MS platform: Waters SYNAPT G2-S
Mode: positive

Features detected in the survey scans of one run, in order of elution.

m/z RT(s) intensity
281.049 486 1.5e2
182.190 487 1.7e2
610.178 488 3.2e2
459.469 488 1.9e2
242.284 488 1.6e2
103.076 488 1.6e2
536.164 488 1.3e2
832.247 491 3.2e2
611.180 491 2.0e2
711.203 493 1.9e2
285.338 493 1.9e2
196.877 493 1.5e2
149.022 493 1.4e2
217.104 494 1.7e2
188.177 494 1.4e2
180.102 494 1.2e2
614.480 495 1.5e2
538.160 495 1.2e2
349.329 496 1.2e2
388.388 497 1.5e2
375.095 497 1.4e2
138.055 498 4.1e2
280.095 498 3.3e2
459.473 498 3.0e2
355.067 498 1.5e2
146.165 498 1.3e2
685.209 499 3.5e2
230.142 499 2.2e2
761.202 499 1.9e2
241.268 499 1.8e2
111.092 500 3.2e2
125.071 500 2.1e2
258.276 500 1.7e2
751.237 502 2.7e2
381.145 502 1.9e2
189.160 502 1.4e2
212.851 502 1.2e2
610.182 504 3.3e2
286.310 505 1.5e2
207.124 505 1.4e2
333.031 506 1.2e2
173.078 506 1.2e2
256.118 507 2.0e2
315.084 508 1.8e2
226.179 508 1.6e2
273.170 508 1.2e2
313.139 509 2.4e2
751.241 509 2.0e2
836.238 509 1.6e2
166.086 509 1.6e2
174.886 509 1.5e2
170.077 509 1.4e2
196.868 510 2.3e2
401.122 510 1.6e2
210.114 510 1.4e2
122.082 510 1.2e2
283.128 511 2.5e2
761.223 511 2.4e2
139.123 511 1.7e2
381.148 512 1.9e2
132.102 512 1.3e2
711.214 512 1.2e2
611.177 514 1.2e2
761.208 515 4.0e2
160.901 515 2.6e2
688.199 515 1.9e2
686.189 516 2.3e2
199.180 516 2.1e2
834.246 516 2.0e2
283.171 516 1.2e2
686.197 518 3.7e2
375.096 518 1.5e2
658.507 518 1.4e2
335.342 518 1.4e2
423.198 518 1.2e2
180.903 518 1.2e2
686.207 519 2.8e2
125.107 519 1.3e2
268.297 520 2.3e2
711.201 522 1.8e2
332.355 522 1.5e2
550.625 522 1.3e2
336.893 523 3.7e2
234.909 523 1.6e2
833.243 524 3.3e2
309.163 524 1.9e2
438.840 525 4.0e2
149.024 525 1.6e2
238.916 525 1.2e2
318.920 526 3.5e2
476.795 526 3.2e2
332.883 526 3.0e2
256.927 526 2.1e2
420.895 526 1.8e2
556.793 526 1.5e2
388.389 526 1.3e2
514.751 526 1.2e2
454.814 527 4.3e2
354.281 527 2.7e2
136.931 527 2.0e2
